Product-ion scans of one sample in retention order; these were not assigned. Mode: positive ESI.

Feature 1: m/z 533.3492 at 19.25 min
#m/z,Abund
525.0084,27
522.6234,18
515.4805,63
497.5637,23
488.4298,100
487.4380,27
475.3503,23
473.4370,24
445.3742,12
441.4038,11
432.4316,20
415.4334,11
413.4400,13
392.3627,18
377.4142,13
333.3665,12
168.8326,11
140.1867,14

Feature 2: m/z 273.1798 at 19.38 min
#m/z,Abund
256.2632,21
255.1799,100
245.1157,10
217.1804,21
203.1555,36
191.1874,9
189.1288,10
177.0946,11
175.1497,40
171.1345,23
163.1221,22
161.2084,11
157.0037,9
149.1794,12
134.9043,26
133.1131,8
130.8487,11
124.9790,7

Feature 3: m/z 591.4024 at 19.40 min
#m/z,Abund
574.5311,39
573.5588,58
555.5370,10
546.4224,6
534.0128,6
533.3995,100
531.5462,7
514.8115,5
505.7389,13
497.9662,8
477.4716,4
471.4184,10
461.5437,4
420.3905,5
419.3273,5
363.1388,12
341.2272,6
309.3777,8

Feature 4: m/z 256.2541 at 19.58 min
#m/z,Abund
239.1881,100
238.2179,20
221.1963,49
220.1995,9
219.1965,5
200.2314,3
186.2191,2
185.2285,2
172.1193,2
165.1565,3
164.2147,2
157.1906,2
151.0906,2
150.1175,2
143.1176,2
137.1553,2
136.1418,2
129.1068,2

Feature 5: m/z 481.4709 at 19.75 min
#m/z,Abund
464.3744,3
463.3334,15
341.3314,2
340.2922,100
339.3143,12
254.2129,59
237.2648,1
228.1724,23
219.1985,1

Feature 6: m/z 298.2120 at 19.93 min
#m/z,Abund
298.2117,100
280.2628,2
263.2357,1
97.1010,1

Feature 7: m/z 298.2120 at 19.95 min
#m/z,Abund
281.3147,40
280.2865,100
263.2994,20
262.2948,6
239.1914,3
237.1988,2
235.2333,2
221.2527,4
220.1060,3
211.2061,2
198.1805,1
183.1752,3
178.2210,3
175.1660,2
147.0837,2
123.0365,2
117.0279,2
109.1109,2

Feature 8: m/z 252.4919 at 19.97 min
#m/z,Abund
236.2359,11
235.1732,100
217.1703,40
216.0495,5
210.9139,7
196.1871,5
195.0343,5
193.0932,12
183.1608,7
174.8893,5
165.0422,3
156.1902,3
151.0346,3
143.1205,3
137.0606,6
128.0702,2
109.0636,4
69.0726,3

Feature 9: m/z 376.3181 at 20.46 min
#m/z,Abund
361.3027,8
360.1373,13
359.2846,61
358.3016,51
348.2949,8
345.2413,15
334.2166,8
333.1256,7
330.1875,9
320.9713,100
319.2644,10
318.2334,16
317.3256,15
316.2223,90
302.2995,10
279.1487,23
223.0407,8
207.9948,11

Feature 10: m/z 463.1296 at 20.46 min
#m/z,Abund
440.3845,38
433.6781,40
415.3759,38
390.4038,35
275.7376,36
231.8659,34
202.8657,36
128.9534,100

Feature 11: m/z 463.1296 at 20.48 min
#m/z,Abund
454.5044,6
446.2825,71
445.4177,100
427.3612,8
421.3777,8
420.4790,7
419.3559,12
417.2952,6
416.4084,10
405.4642,12
403.3934,19
391.3342,12
389.3137,6
378.2289,9
375.3390,6
308.3130,9
283.2568,6
197.1186,8

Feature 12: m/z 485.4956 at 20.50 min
#m/z,Abund
147.0802,3
133.1011,100
105.0699,2
91.0539,7

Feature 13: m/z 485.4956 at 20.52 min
#m/z,Abund
468.4866,10
467.4321,17
442.4730,5
425.3213,5
359.2775,4
351.2741,24
335.2578,5
333.1952,13
315.1318,6
303.2916,5
244.2963,51
243.2102,100
242.1947,60
187.0308,10
169.0469,10
153.1384,6
147.0086,7
132.9808,67

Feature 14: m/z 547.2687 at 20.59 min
#m/z,Abund
530.4949,38
529.4745,97
528.5442,7
511.4610,8
510.5884,12
501.4520,11
491.3169,100
490.1740,22
487.5090,13
482.5301,7
471.3484,9
462.3878,15
459.4395,26
416.0071,8
383.3213,8
293.3129,14
287.3166,7
221.1068,9

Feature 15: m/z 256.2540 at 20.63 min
#m/z,Abund
239.2184,100
238.2031,11
221.2136,51
220.2212,8
219.1981,6
200.1483,2
185.1618,2
172.1444,2
171.1779,2
165.1862,2
157.1450,2
151.1225,2
150.0780,2
143.0798,2
138.1668,2
129.1013,2
125.1013,2
124.1393,2

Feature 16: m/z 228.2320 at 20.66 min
#m/z,Abund
211.0013,100
191.2211,1
186.2249,1
185.0098,6
163.0577,6
128.0316,10
116.1165,24
102.0520,54
86.0298,5
83.0661,2
74.1055,6
71.0604,15

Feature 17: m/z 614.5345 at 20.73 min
#m/z,Abund
599.5998,3
597.5565,4
596.5403,1
542.5658,2
530.0685,1
503.4843,13
502.4767,100
501.5312,10
476.4851,3
475.4377,34
461.4852,2
460.4715,10
415.4108,1
389.4003,2
363.3992,1
348.1601,1
140.0538,4

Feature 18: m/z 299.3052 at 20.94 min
#m/z,Abund
281.3043,100
279.2213,41
174.9325,39
149.1551,38

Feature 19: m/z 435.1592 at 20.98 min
#m/z,Abund
418.4836,7
417.3653,36
416.4092,6
399.2976,6
379.0743,100
378.0847,31
377.4073,8
337.1524,62
335.2845,14
323.0386,19
322.0708,6
281.0854,8
280.1698,8
279.0428,6
273.2641,6
228.9579,7
168.9643,7
125.0070,7

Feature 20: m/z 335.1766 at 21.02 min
#m/z,Abund
317.2608,100
299.2995,37
293.2914,9
289.2674,12
279.1232,63
277.1703,17
271.1909,13
251.1257,34
243.2166,23
237.2683,8
222.9911,14
193.0461,10
189.1022,9
179.0488,15
173.0243,9
137.1339,13
123.0609,14
109.0936,9

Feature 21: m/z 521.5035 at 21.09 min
#m/z,Abund
504.4740,3
503.4410,3
476.3616,1
463.2563,1
281.0673,1
280.2228,100
263.1926,13
245.2646,5
242.2457,11

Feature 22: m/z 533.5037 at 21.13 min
#m/z,Abund
525.0712,1
516.5652,3
515.5150,3
474.4179,1
473.4212,3
433.2850,4
281.1078,2
280.2563,100
263.2343,12
254.2274,49
245.3083,5
237.2581,2
219.2555,1
179.2164,1

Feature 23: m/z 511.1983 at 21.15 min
#m/z,Abund
502.7859,1
494.4758,1
493.4414,16
492.4376,14
456.2981,2
455.2167,100
423.3857,1
185.0139,1
183.9939,6

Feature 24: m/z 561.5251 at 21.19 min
#m/z,Abund
544.5060,1
543.5342,2
461.3809,2
282.2581,57
281.2487,100
280.2425,53
265.2215,9
264.2186,16
263.2168,10
247.2336,4
246.2028,8
245.2063,5

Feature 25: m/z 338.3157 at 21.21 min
#m/z,Abund
329.3570,10
321.3713,63
320.3622,100
296.2344,27
293.3078,15
282.1770,19
278.1803,16
268.0940,10
242.1120,13
240.2451,10
236.1697,10
228.2108,13
226.1215,13
222.1506,11
179.8238,14
177.1908,9
121.0201,10
109.1177,27

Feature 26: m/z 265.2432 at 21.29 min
#m/z,Abund
247.2629,100
246.2707,68
245.2750,12
176.1171,11
166.1788,11
164.1692,13
151.1320,9
150.0833,11
149.1031,8
138.1160,11
136.0697,8
124.0685,10
123.0752,12
110.0949,10
109.1417,10
96.1073,9
95.0743,11
81.0451,8

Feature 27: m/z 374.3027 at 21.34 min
#m/z,Abund
358.1643,38
357.2890,54
356.2592,57
340.2141,6
328.2182,6
319.3122,8
318.3151,6
314.1355,8
298.2963,9
287.3032,7
285.3167,41
284.3276,57
272.3413,6
255.2619,14
245.0591,100
201.1092,6
151.0278,13
149.0891,7

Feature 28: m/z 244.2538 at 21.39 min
#m/z,Abund
217.2332,13
203.1788,41
189.0594,93
177.1351,20
175.1226,88
165.1321,9
163.0577,63
161.1254,100
151.0898,12
149.0784,49
147.0846,75
137.0440,11
135.0023,37
133.0697,51
123.0336,16
121.1049,53
119.0774,14
107.0972,11

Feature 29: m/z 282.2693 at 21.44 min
#m/z,Abund
265.2438,100
264.2642,10
247.2041,40
246.2357,5
245.2416,3
200.1999,2
198.1065,1
186.1923,2
181.1380,2
180.1361,1
172.1173,1
171.1356,1
167.1238,1
166.1283,1
165.2071,2
153.1542,1
151.1753,2
149.1393,1

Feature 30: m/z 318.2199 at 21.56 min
#m/z,Abund
300.2906,100
282.2806,58

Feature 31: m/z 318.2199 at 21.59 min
#m/z,Abund
312.1243,5
308.9390,6
301.2664,42
300.3032,100
286.2776,10
285.2704,3
282.2789,11
263.0631,3
262.1903,4
258.1681,8
230.9426,6
225.0568,4
222.1888,5
220.2262,9
203.2354,3
165.0249,8
163.0887,4
81.0369,3

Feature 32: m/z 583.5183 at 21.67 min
#m/z,Abund
583.5269,33
572.2568,17
566.6086,58
565.5839,100
523.5830,25
522.7918,19
521.4364,18
498.4346,100
485.2966,16
483.3228,56
482.6551,16
465.3608,19
460.5367,53
421.1003,31
371.3010,17
351.3828,19
304.1891,68
219.1720,62

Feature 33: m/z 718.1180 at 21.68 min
#m/z,Abund
704.9474,5
649.3793,6
450.8648,5
370.9821,5
241.1592,5
184.0734,100
178.1164,8
177.1122,20
154.8169,4
134.0893,14
133.0857,89

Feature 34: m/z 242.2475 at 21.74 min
#m/z,Abund
224.1527,100
210.2101,13
207.9887,8
200.1986,13
196.1716,22
186.2161,10
183.2379,11
182.0190,9
169.1175,25
166.1357,8
158.1135,15
152.0320,12
139.1102,13
130.0672,26
116.0942,33
98.1351,9
94.9474,10
88.0861,32

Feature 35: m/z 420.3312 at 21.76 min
#m/z,Abund
403.2805,100
401.2919,1
267.2766,1
266.2692,25
171.0948,43

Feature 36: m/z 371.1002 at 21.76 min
#m/z,Abund
355.0698,18
339.0375,3
299.0603,11
285.0096,100
281.0511,16
268.9771,5
268.9510,5
266.9988,58
266.2716,2
195.0360,74
184.8570,2
149.0446,7
131.1662,2
118.9833,2
116.9678,29
95.1215,2

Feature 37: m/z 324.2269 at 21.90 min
#m/z,Abund
324.2231,100
307.2968,23
306.3275,41
296.3308,4
294.3484,4
289.3375,12
288.3079,8
282.2785,26
268.2689,13
266.1893,6
236.1732,4
226.2424,8
225.2774,4
212.1779,7
170.1621,8
152.8224,5
142.0778,6
111.1038,5

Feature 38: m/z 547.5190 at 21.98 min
#m/z,Abund
530.3126,3
529.3688,2
443.2557,2
280.1900,100
268.1830,38
263.1486,15
251.2080,2
245.1246,7

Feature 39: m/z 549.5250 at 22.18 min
#m/z,Abund
532.4454,5
531.5031,9
489.4507,4
486.3378,2
462.2926,3
444.2764,3
282.2297,49
281.2588,100
280.2374,52
270.2415,16
269.2658,38
268.2380,15
265.2994,6
264.2333,11
263.1931,8
247.2497,2
246.2121,6
245.1759,5

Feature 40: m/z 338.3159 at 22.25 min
#m/z,Abund
321.2469,63
320.2820,100
296.1382,24
292.3610,15
282.2438,29
280.2674,15
279.2127,11
276.0729,11
275.2118,9
268.1873,37
265.2946,9
256.0818,14
240.2048,12
226.1137,13
200.1813,8
191.1224,16
157.9917,9
109.0484,16

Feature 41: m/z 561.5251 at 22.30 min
#m/z,Abund
544.5247,15
543.5015,14
526.6462,7
503.4821,2
502.3817,1
501.5274,3
461.3796,6
443.3439,2
403.3816,1
294.3139,1
282.2892,43
281.3031,100
280.2807,49
265.2712,6
264.2367,15
263.3018,7
247.3035,2
165.9638,1

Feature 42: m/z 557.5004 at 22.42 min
#m/z,Abund
548.9875,30
541.4365,17
540.5032,100
539.4483,68
523.5984,15
522.6229,19
516.3625,12
501.1337,12
499.3462,24
497.4318,14
469.4696,12
462.2577,13
455.4178,11
375.0976,11
293.2314,11
290.2841,19
284.3089,20
267.0724,16

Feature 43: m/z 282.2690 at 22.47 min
#m/z,Abund
265.2477,100
264.2499,25
247.2046,44
246.2293,10
245.2201,3
226.1687,2
212.2396,2
198.2003,2
184.1270,2
180.1504,2
170.1052,2
167.1855,2
166.1906,2
165.1139,2
163.0904,2
151.0869,2
149.1117,2
142.0793,2

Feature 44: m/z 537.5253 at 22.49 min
#m/z,Abund
521.2664,1
520.2032,5
519.4204,5
504.1679,2
501.3272,1
270.2069,54
269.1846,100
268.1957,55
253.2163,1
252.1727,3
251.1417,2
234.1543,2
233.2458,1

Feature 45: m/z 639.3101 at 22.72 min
#m/z,Abund
639.3115,15
583.2488,100
582.2458,22
581.2463,1
527.1865,29
526.1840,15
525.1831,2
471.1237,3
470.1185,2
395.0918,7
394.0900,8
393.0864,4
339.0290,2
338.0271,3
337.0237,3

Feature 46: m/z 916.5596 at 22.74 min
#m/z,Abund
711.9568,5
674.3643,4
637.3066,27
581.2421,100
525.1822,22
503.2713,4
469.8620,4
445.8243,5
373.8850,4
368.1907,4
274.7184,4
270.9498,4
228.0292,4
223.9583,4
212.1662,4
184.0015,5
99.9582,4
96.9785,4

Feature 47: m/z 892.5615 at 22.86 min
#m/z,Abund
637.3055,32
581.2426,100
525.1802,22
469.1196,2
393.0863,6
337.0237,2
256.2634,13

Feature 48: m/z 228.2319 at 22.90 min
#m/z,Abund
211.1846,98
210.2159,100
186.1258,7
182.2187,33
181.2160,5
170.1594,16
154.1947,6
144.1133,4
134.9802,6
133.0561,12
130.1011,14
128.0327,15
116.1137,60
114.0810,26
109.0934,4
100.0988,8
81.0989,24
74.0711,51

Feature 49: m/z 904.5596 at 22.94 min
#m/z,Abund
637.3053,29
581.2423,100
525.1798,23
469.1190,2
393.0864,7
337.0238,2
268.2631,3

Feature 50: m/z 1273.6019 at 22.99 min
#m/z,Abund
637.3495,100
581.2787,42
525.2171,13
469.2179,3
337.0723,1

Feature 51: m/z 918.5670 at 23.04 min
#m/z,Abund
639.3124,7
638.3091,6
583.2483,87
582.2452,100
581.2422,43
527.1854,37
526.1833,61
525.1796,32
471.1219,4
470.1205,10
469.1174,6
395.0917,11
394.0894,26
393.0861,28
339.0287,6
338.0276,15
337.0233,26
147.1171,6

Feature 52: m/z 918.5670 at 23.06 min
#m/z,Abund
640.2281,1
639.3930,100
638.4208,99
637.4199,33
583.3452,5
582.3563,5
581.3838,2
282.3268,2
281.2495,7
280.2646,6
264.2217,1
263.2365,2

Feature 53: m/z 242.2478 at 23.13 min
#m/z,Abund
225.1826,100
224.2092,67
210.0054,5
208.0983,4
207.2549,14
196.2273,10
173.1708,10
158.2066,10
153.1666,4
149.1854,5
144.1101,6
140.1859,4
128.1227,4
115.0302,6
109.1464,5
107.0688,3
102.0915,9
94.9358,3

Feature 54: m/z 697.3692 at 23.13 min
#m/z,Abund
659.2887,8
637.3047,34
628.1929,3
604.8121,3
581.2435,100
530.3231,3
525.1778,18
520.2214,3
517.6291,3
434.0027,3
248.1246,3
238.7940,3
185.9304,3
144.8819,3

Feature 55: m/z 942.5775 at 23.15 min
#m/z,Abund
637.3055,7
581.2425,100
525.1801,56
469.1169,11
393.0863,33
337.0237,23
295.1092,2
239.0468,4
189.1642,1
147.1168,4
95.0850,1

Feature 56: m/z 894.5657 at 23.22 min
#m/z,Abund
829.6158,2
660.2902,3
659.2872,30
639.3113,74
638.3087,62
637.3053,12
583.2482,88
582.2457,100
581.2432,35
527.1842,8
526.1820,15
525.1754,6
493.1127,30
469.1163,2
393.0875,2
258.2710,2
257.2664,12
256.2635,14

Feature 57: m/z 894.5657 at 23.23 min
#m/z,Abund
659.4075,3
639.3960,100
638.4222,88
637.4200,24
583.3247,3
582.3603,3
581.4234,1
256.3001,1

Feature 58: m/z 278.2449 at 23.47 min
#m/z,Abund
278.2474,100
269.3168,11
147.1891,16
140.1614,12
114.8754,14

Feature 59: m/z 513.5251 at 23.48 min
#m/z,Abund
449.9463,2
347.2940,2
342.1658,2
330.0936,3
258.2698,51
257.2670,100
256.2633,55
213.0578,2
197.0835,2
189.9310,2
145.8465,2
93.1244,2

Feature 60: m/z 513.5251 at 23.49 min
#m/z,Abund
258.3041,55
257.3068,100
256.3139,53

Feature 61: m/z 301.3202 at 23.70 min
#m/z,Abund
287.2603,6
285.1290,3
284.3446,100
273.2798,12
268.2066,2
227.2195,23
207.2353,10
204.1040,8
191.1140,9
189.2024,4
187.2030,5
185.1702,7
165.1914,13
153.1963,3
83.0320,3

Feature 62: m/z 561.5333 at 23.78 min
#m/z,Abund
544.4272,11
543.5495,18
525.9910,4
518.3857,3
503.5386,6
502.5037,4
501.2742,6
476.3820,3
461.3590,6
434.4120,12
433.8059,13
352.3389,5
307.1421,4
306.2612,100
294.3175,7
289.3009,17
271.3244,6
256.2384,12

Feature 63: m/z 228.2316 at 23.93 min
#m/z,Abund
211.2347,95
210.1760,100
200.1078,6
193.1671,52
185.2070,4
184.0814,3
175.1383,46
170.0676,17
168.1362,8
164.0913,5
142.0626,4
136.1257,3
128.1088,25
118.9711,3
111.0491,8
102.0020,27
88.0598,29
85.0886,2

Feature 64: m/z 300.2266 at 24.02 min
#m/z,Abund
284.1728,1
283.2285,50
282.2868,100
272.2943,4
270.2639,13
266.2565,1
265.2538,11
258.1737,2
256.1701,1
245.1706,2
236.0247,2
219.1717,1
170.1650,3
157.1696,2
143.1217,2
98.1216,2

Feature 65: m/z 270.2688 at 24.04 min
#m/z,Abund
270.2725,14
254.1048,3
253.1770,100
252.1454,29
235.2375,34
234.2513,6
228.2727,4
224.1758,2
217.1907,5
214.2144,3
211.2693,2
207.0363,3
186.1834,3
178.9642,2
165.1169,2
135.0382,2
102.0421,2
87.9919,2

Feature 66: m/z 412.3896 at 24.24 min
#m/z,Abund
395.4062,42
394.3672,100
376.4620,9
367.3066,12
353.4364,6
350.3425,19
339.4120,6
328.2413,4
327.2918,40
309.3604,5
301.2241,10
281.1079,4
280.1900,5
250.0681,4
218.0452,5
217.0868,8
153.0814,5
148.0383,9

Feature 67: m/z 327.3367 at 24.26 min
#m/z,Abund
327.3402,64
325.2321,12
309.2899,15
268.2686,16
262.9861,11
257.2060,10
253.8772,11
246.1945,10
175.9109,14
174.9917,33
171.9675,13
168.1380,11
164.9200,17
130.9805,10
98.9839,100

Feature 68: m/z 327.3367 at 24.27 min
#m/z,Abund
310.2625,21
309.2772,100
299.3471,25
295.3000,8
283.2306,11
282.3282,21
281.3339,19
271.2048,13
267.0781,19
250.9282,85
249.2737,9
238.9865,9
235.1429,7
221.1049,18
209.1294,20
207.1370,11
183.0630,7
174.8973,15

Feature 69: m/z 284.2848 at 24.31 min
#m/z,Abund
267.2356,100
266.2639,22
249.2370,54
248.2252,14
247.2455,7
228.1679,2
227.2335,2
214.1726,3
213.1389,2
200.2056,2
199.1024,3
185.1552,2
171.1292,2
164.0951,2
157.1588,2
151.1185,3
150.0806,2
143.1209,2

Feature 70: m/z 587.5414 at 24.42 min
#m/z,Abund
578.8453,5
570.4832,17
569.5565,27
557.1113,5
552.3641,6
550.4901,5
529.4766,5
527.4880,25
513.2798,9
502.3990,5
489.5610,5
457.5043,5
370.2341,9
306.2537,100
289.2303,15
281.2613,5
265.2262,7
205.1817,7

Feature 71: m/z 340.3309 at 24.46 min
#m/z,Abund
312.3631,100
310.3776,12
304.9259,11
298.3596,37
296.2875,20
285.3261,16
280.2980,37
267.2282,53
265.2381,13
252.2562,12
239.2312,11
214.1333,12
200.0314,18
197.0007,19
186.0553,12
182.0280,18
172.0778,10
123.0966,11

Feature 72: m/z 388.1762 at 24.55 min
#m/z,Abund
372.3206,4
371.2813,29
370.2959,100
369.3692,9
346.1142,7
332.2833,8
331.2797,4
316.3378,6
304.1680,10
298.3634,4
297.2276,8
270.1393,6
255.2541,3
247.2542,12
236.0827,6
219.1950,5
210.0071,4
196.1764,7

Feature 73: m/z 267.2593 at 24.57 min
#m/z,Abund
249.2871,57
248.2620,100
178.2165,8
166.1730,4
152.0760,9
151.1402,6
150.1580,7
149.1394,5
136.0775,5
135.1185,5
123.1468,5
112.1153,6
111.0647,10
109.1428,9
98.0612,6
97.0999,8
96.0437,7
95.0365,12

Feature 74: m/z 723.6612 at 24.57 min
#m/z,Abund
626.8842,8
599.5041,13
470.2779,6
442.3892,8
406.7425,6
301.7533,25
301.2520,100
186.0875,6
184.0738,11
146.9822,14
122.0361,5
113.0993,5
110.9920,6

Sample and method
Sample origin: Homo sapiens
Acquired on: LTQ Orbitrap Velos
Preparation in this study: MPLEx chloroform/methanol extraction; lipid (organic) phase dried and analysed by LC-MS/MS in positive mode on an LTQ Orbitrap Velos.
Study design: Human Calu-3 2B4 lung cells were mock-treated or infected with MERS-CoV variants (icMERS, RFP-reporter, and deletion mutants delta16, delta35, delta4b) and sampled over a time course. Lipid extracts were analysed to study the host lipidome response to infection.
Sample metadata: material: Calu-3 2B4 cells; method: lipidomics, positive mode; treatment: MERS-CoV expressing RFP infection; time: 12 hours
Dataset: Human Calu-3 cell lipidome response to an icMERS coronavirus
